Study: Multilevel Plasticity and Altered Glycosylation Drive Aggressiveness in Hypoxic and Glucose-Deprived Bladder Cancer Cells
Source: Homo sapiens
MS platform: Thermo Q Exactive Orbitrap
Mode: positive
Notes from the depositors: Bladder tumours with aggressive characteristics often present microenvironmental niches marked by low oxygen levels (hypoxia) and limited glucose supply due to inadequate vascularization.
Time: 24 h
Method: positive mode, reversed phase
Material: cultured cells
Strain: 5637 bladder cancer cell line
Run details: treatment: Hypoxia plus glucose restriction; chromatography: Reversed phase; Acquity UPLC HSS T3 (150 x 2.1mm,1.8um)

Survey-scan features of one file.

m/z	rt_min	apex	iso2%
658.2522	8.78	2.3e5	-
310.6567	8.78	2.0e5	-
625.2846	8.78	1.9e5	-
144.0207	8.78	1.9e5	-
326.1332	8.78	1.8e5	-
287.0339	8.78	1.8e5	-
284.1659	8.78	1.7e5	-
280.1461	8.78	1.7e5	-
172.0518	8.78	1.5e5	-
388.1599	8.78	1.4e5	-
307.1380	8.78	1.4e5	-
271.0559	8.78	1.3e5	-
230.0299	8.78	1.1e5	-
163.0161	8.78	1.1e5	-
103.0394	8.78	1.0e5	-
538.8450	8.78	8.5e4	-
305.6199	8.80	3.4e5	-
147.5401	8.80	2.4e5	-
136.0124	8.80	2.3e5	-
207.5709	8.80	2.2e5	-
191.0702	8.80	9.2e4	-
209.0807	8.80	8.1e4	-
508.0448	8.80	6.8e4	-
320.0803	8.80	6.7e4	-
178.1590	8.80	6.7e4	-
136.0310	8.82	2.6e5	-
135.9787	8.82	1.8e5	-
136.0162	8.82	1.7e5	-
331.0019	8.82	7.0e4	-
530.4719	8.82	5.1e4	-
273.1846	8.84	2.7e5	-
149.0429	8.86	2.2e5	-
724.5251	8.86	7.7e4	-
242.2839	8.86	5.3e4	-
744.5516	8.88	1.2e5	-
94.5473	8.88	6.8e4	-
198.9784	8.88	6.6e4	-
249.1848	8.88	6.1e4	-
524.3710	8.91	1.1e5	-
168.0253	8.91	6.4e4	-
147.0805	8.91	6.0e4	-
123.0442	8.91	5.4e4	-
127.0755	8.93	9.3e4	-
152.0360	8.93	8.6e4	-
225.0293	8.93	7.1e4	-
137.9984	8.93	6.6e4	-
279.2315	8.93	6.3e4	-
239.9665	8.93	6.0e4	-
129.9793	8.95	5.7e4	-
185.1537	8.95	5.3e4	-
705.5819	8.95	4.3e4	-
307.2266	8.97	2.8e5	-
324.2531	8.97	2.8e5	-
136.0293	8.97	2.0e5	-
329.2085	8.97	8.7e4	-
142.9764	8.97	8.2e4	-
227.2005	8.97	5.8e4	-
145.1223	8.97	5.1e4	-
202.0136	8.97	4.3e4	-
278.2689	9.00	2.4e5	-
136.0049	9.00	6.5e4	-
400.2712	9.00	6.1e4	-
156.9841	9.00	6.1e4	-
319.1515	9.00	5.7e4	-
133.0649	9.00	5.4e4	-
124.0759	9.00	5.2e4	-
114.0969	9.00	5.2e4	-
283.2242	9.02	3.3e5	-
107.0707	9.02	1.3e5	-
327.2504	9.02	1.0e5	-
149.1324	9.02	5.8e4	-
149.1172	9.02	5.3e4	-
188.9577	9.02	5.2e4	-
748.5239	9.02	4.9e4	-
87.0447	9.02	4.8e4	-
225.1094	9.02	4.2e4	-
273.2058	9.04	2.3e5	-
170.1176	9.04	2.1e5	-
172.1332	9.04	2.1e5	-
153.0910	9.04	1.7e5	-
352.2461	9.04	1.4e5	-
114.0848	9.04	6.1e4	-
265.2160	9.04	5.4e4	-
186.9810	9.04	4.6e4	-
237.1847	9.06	4.9e4	-
228.2322	9.08	2.6e5	-
336.3105	9.08	1.2e5	-
90.0919	9.08	8.1e4	-
319.2840	9.08	5.1e4	-
113.0965	9.11	6.3e4	-
380.3372	9.11	5.9e4	-
424.3630	9.13	5.4e4	-
358.2010	9.13	4.2e4	-
174.1681	9.13	4.0e4	-
85.0654	9.13	3.9e4	-
378.2657	9.15	1.9e5	-
436.3548	9.15	1.6e5	-
255.2318	9.15	6.7e4	-
538.1627	9.15	5.3e4	-
197.1537	9.15	5.2e4	-
211.1330	9.15	5.1e4	-
247.2266	9.15	4.9e4	-
186.1853	9.15	4.3e4	-
183.1380	9.15	3.8e4	-
157.1047	9.17	5.9e4	-
369.1247	9.20	7.5e4	-
174.1405	9.20	6.8e4	-
114.0983	9.20	6.3e4	-
172.1332	9.22	3.3e5	-
326.2687	9.22	1.6e5	-
370.2950	9.22	1.5e5	-
352.2461	9.22	1.0e5	-
331.2240	9.22	7.6e4	-
414.3211	9.22	7.3e4	-
321.2402	9.22	5.9e4	-
281.2473	9.22	5.7e4	-
139.0753	9.22	4.6e4	-
101.0795	9.22	4.1e4	-
299.2579	9.24	9.8e4	-
168.1383	9.24	5.2e4	-
194.0800	9.24	4.7e4	-
160.0791	9.24	4.3e4	-
225.1094	9.24	3.7e4	-
95.0861	9.26	3.8e4	-
279.1313	9.29	6.4e4	-
87.0447	9.29	4.8e4	-
174.1194	9.29	3.9e4	-
558.5026	9.31	4.9e4	-
190.9572	9.31	4.3e4	-
291.2316	9.33	1.1e5	-
413.2660	9.33	6.0e4	-
81.3944	9.33	5.1e4	-
279.2845	9.33	4.9e4	-
175.0814	9.33	4.3e4	-
133.0649	9.33	4.1e4	-
83.0862	9.33	4.0e4	-
135.9804	9.35	1.4e5	-
305.2472	9.35	8.6e4	-
322.2740	9.38	1.2e5	-
109.0110	9.38	4.1e4	-
127.0756	9.40	7.0e4	-
676.5455	9.40	4.8e4	-
535.5080	9.40	4.5e4	-
195.1379	9.40	4.5e4	-
131.0685	9.42	4.1e4	-
157.0835	9.44	7.7e4	-
139.0753	9.44	4.0e4	-
596.5425	9.44	4.0e4	-
207.1744	9.47	5.3e4	-
206.1176	9.47	5.0e4	-
466.3291	9.49	3.0e5	-
172.1155	9.49	2.2e5	-
383.0704	9.49	1.1e5	-
424.0967	9.49	9.1e4	-
385.0681	9.49	5.7e4	-
609.5051	9.49	4.0e4	-
725.5554	9.49	4.0e4	-
425.2144	9.51	2.2e5	-
114.1241	9.51	4.5e4	-
174.1893	9.51	4.4e4	-
354.2850	9.51	4.0e4	-
293.2473	9.53	2.5e5	-
658.5087	9.53	6.3e4	-
281.2474	9.53	4.9e4	-
600.4672	9.56	8.2e4	-
138.0912	9.56	6.7e4	-
747.5697	9.56	4.9e4	-
85.0654	9.56	4.0e4	-
507.2716	9.58	3.5e5	-
336.3258	9.58	2.5e5	-
289.2372	9.58	2.0e5	-
171.1380	9.58	1.9e5	-
556.4414	9.58	1.2e5	-
614.4825	9.58	9.6e4	-
678.5050	9.58	7.6e4	-
527.4342	9.58	5.9e4	-
109.0110	9.58	4.9e4	-
128.1435	9.58	4.7e4	-
279.1331	9.58	4.6e4	-
195.1017	9.58	4.3e4	-
464.4251	9.58	4.0e4	-
228.2322	9.60	3.5e5	-
782.5660	9.60	2.6e5	-
570.4571	9.60	1.5e5	-
754.5337	9.60	1.0e5	-
745.5550	9.60	5.6e4	-
181.1586	9.60	4.0e4	-
512.4152	9.63	1.5e5	-
675.5419	9.63	1.2e5	-
554.5654	9.63	4.7e4	-
468.3895	9.65	2.1e5	-
526.4308	9.65	1.9e5	-
377.3261	9.65	6.7e4	-
772.5820	9.65	6.1e4	-
424.3630	9.67	2.5e5	-
199.1693	9.67	2.5e5	-
482.4050	9.67	2.2e5	-
111.1172	9.67	2.0e5	-
287.2214	9.67	1.0e5	-
746.5663	9.67	1.0e5	-
174.1199	9.67	5.0e4	-
195.1380	9.67	4.9e4	-
611.1836	9.67	4.3e4	-
292.2844	9.69	3.6e5	-
380.3370	9.69	3.1e5	-
319.2841	9.69	3.0e5	-
297.2400	9.69	2.3e5	-
394.3528	9.69	1.9e5	-
363.3103	9.69	1.0e5	-
89.0604	9.69	8.2e4	-
185.1147	9.69	6.6e4	-
193.1588	9.69	5.5e4	-
538.1623	9.69	5.3e4	-
438.3788	9.72	2.2e5	-
165.1137	9.72	4.3e4	-
306.3001	9.74	6.6e4	-
350.3263	9.76	1.6e5	-
289.2736	9.76	1.0e5	-
90.0749	9.76	5.5e4	-
331.0019	9.76	5.4e4	-
299.2579	9.76	4.6e4	-
87.0447	9.76	4.1e4	-
255.2318	9.76	4.1e4	-
352.3058	9.78	8.5e4	-
117.0914	9.78	5.1e4	-
525.5228	9.78	4.5e4	-
237.1849	9.78	4.5e4	-
145.1224	9.78	4.4e4	-
177.1023	9.81	6.5e4	-
363.1718	9.85	3.7e5	-
705.5802	9.85	1.0e5	-
174.0667	9.85	5.0e4	-
131.0686	9.85	4.7e4	-
174.1356	9.85	4.7e4	-
81.0535	9.85	4.6e4	-
193.1429	9.85	4.2e4	-
114.0594	9.85	4.0e4	-
508.3762	9.87	2.2e5	-
374.3029	9.90	9.3e4	-
161.1074	9.90	7.2e4	-
731.6045	9.90	5.6e4	-
692.5571	9.90	5.6e4	-
510.3928	9.90	5.1e4	-
529.5013	9.90	4.2e4	-
190.1225	9.90	4.0e4	-
719.5758	9.92	8.2e4	-
285.2423	9.92	6.2e4	-
745.5916	9.92	5.4e4	-
86.0607	9.92	4.8e4	-
147.0805	9.92	4.0e4	-
170.1176	9.92	3.7e4	-
198.1490	9.94	1.2e5	-
558.5027	9.94	5.1e4	-
705.5244	9.96	1.6e5	-
326.3052	9.96	7.6e4	-
832.5822	9.96	5.8e4	-
747.5701	9.96	5.0e4	-
498.4600	9.96	4.7e4	-
775.6017	9.96	4.3e4	-
84.5081	9.99	7.2e4	-
590.5651	9.99	6.0e4	-
112.0509	9.99	3.6e4	-
768.5871	10.01	7.1e4	-
781.5546	10.01	5.8e4	-
736.5744	10.01	5.7e4	-
211.1693	10.01	5.7e4	-
186.1854	10.01	4.2e4	-
270.3155	10.01	4.0e4	-
229.1993	10.03	5.7e4	-
523.5071	10.03	5.7e4	-
130.1674	10.03	5.2e4	-
835.6014	10.03	5.1e4	-
704.5212	10.05	3.5e5	-
701.5575	10.05	3.2e5	-
810.5971	10.05	1.4e5	-
794.6029	10.05	1.3e5	-
184.0732	10.05	1.1e5	-
81.3944	10.05	8.8e4	-
812.6128	10.05	7.1e4	-
125.0001	10.05	6.3e4	-
259.1904	10.05	5.8e4	-
81.3932	10.05	5.4e4	-
130.1509	10.05	5.3e4	-
307.2629	10.05	5.1e4	-
572.5182	10.05	4.4e4	-
301.2372	10.08	1.7e5	-
84.5090	10.08	1.1e5	-
720.5871	10.08	9.6e4	-
149.0597	10.08	9.2e4	-
415.0424	10.08	8.4e4	-
807.5703	10.08	6.8e4	-
836.6122	10.08	6.0e4	-
84.6205	10.08	4.7e4	-
820.6189	10.08	4.6e4	-
174.1402	10.10	9.4e4	-
566.5654	10.10	7.1e4	-
114.0982	10.10	6.4e4	-
102.1339	10.10	6.1e4	-
174.1196	10.10	5.8e4	-
198.1853	10.10	4.8e4	-
114.0593	10.10	4.2e4	-
718.5726	10.12	1.8e5	-
216.1594	10.12	1.4e5	-
329.2473	10.12	1.2e5	-
283.2630	10.12	9.2e4	-
811.6014	10.12	7.8e4	-
183.1380	10.12	7.4e4	-
181.1222	10.12	7.2e4	-
229.1408	10.12	6.9e4	-
180.1383	10.12	4.5e4	-
763.5926	10.15	7.5e4	-
81.0177	10.15	5.9e4	-
775.6020	10.15	4.3e4	-
242.2841	10.17	5.8e4	-
174.1350	10.17	5.1e4	-
814.6292	10.19	4.7e4	-
321.2060	10.21	1.2e5	-
245.1359	10.21	1.1e5	-
149.1173	10.21	6.5e4	-
271.1878	10.24	1.8e5	-
371.3155	10.24	4.4e4	-
124.0760	10.24	4.1e4	-
273.1671	10.26	1.6e5	-
174.1145	10.26	7.9e4	-
174.0665	10.26	6.2e4	-
766.5711	10.26	5.4e4	-
103.0951	10.26	5.3e4	-
193.1435	10.26	4.8e4	-
498.4600	10.26	4.1e4	-
531.2741	10.28	3.0e5	-
548.3007	10.28	2.8e5	-
564.5495	10.28	1.1e5	-
174.1896	10.28	5.8e4	-
548.5187	10.30	1.2e5	-
562.5338	10.30	9.5e4	-
485.4909	10.30	7.3e4	-
588.5497	10.30	6.0e4	-
136.0156	10.33	2.6e5	-
524.5189	10.33	1.4e5	-
550.5341	10.33	1.2e5	-
306.3002	10.33	5.5e4	-
540.5500	10.35	1.0e5	-
520.4877	10.37	1.6e5	-
576.5494	10.37	9.1e4	-
207.1591	10.37	5.5e4	-
498.5035	10.39	1.5e5	-
311.2578	10.39	1.3e5	-
552.5499	10.39	1.2e5	-
333.2997	10.39	1.1e5	-
678.6935	10.39	7.6e4	-
174.1416	10.39	7.4e4	-
354.3365	10.39	6.8e4	-
229.1409	10.39	5.6e4	-
586.5342	10.39	4.8e4	-
538.5344	10.44	1.2e5	-
297.2787	10.44	6.9e4	-
134.0604	10.44	4.8e4	-
352.3057	10.44	4.3e4	-
106.0656	10.46	3.4e5	-
136.0615	10.46	1.7e5	-
578.5651	10.46	7.3e4	-
509.4911	10.48	8.5e4	-
560.5183	10.48	8.0e4	-
526.5345	10.48	7.3e4	-
552.5713	10.48	4.9e4	-
492.4564	10.51	1.6e5	-
664.3930	10.51	1.4e5	-
486.5038	10.51	9.3e4	-
495.4754	10.51	8.5e4	-
150.0429	10.51	5.4e4	-
136.0110	10.53	3.6e5	-
259.1903	10.53	1.9e5	-
510.5035	10.53	1.7e5	-
536.5187	10.53	1.4e5	-
337.2350	10.53	1.3e5	-
136.0033	10.53	1.2e5	-
680.4789	10.53	8.4e4	-
534.4578	10.53	5.6e4	-
403.3051	10.55	3.1e5	-
425.2869	10.55	2.5e5	-
496.4877	10.55	2.3e5	-
677.6901	10.55	1.8e5	-
620.3664	10.55	1.5e5	-
534.5030	10.55	1.3e5	-
136.0411	10.55	8.8e4	-
383.3306	10.55	6.4e4	-
151.0368	10.55	6.1e4	-
528.4565	10.55	5.5e4	-
514.4829	10.55	5.1e4	-
371.3155	10.55	5.0e4	-
479.4442	10.55	4.9e4	-
136.0652	10.57	3.5e5	-
102.1224	10.57	5.5e4	-
438.4092	10.57	5.4e4	-
229.1992	10.57	5.0e4	-
200.2009	10.57	4.3e4	-
532.4877	10.59	1.3e5	-
391.2032	10.59	7.4e4	-
505.4594	10.59	5.4e4	-
522.5034	10.62	1.7e5	-
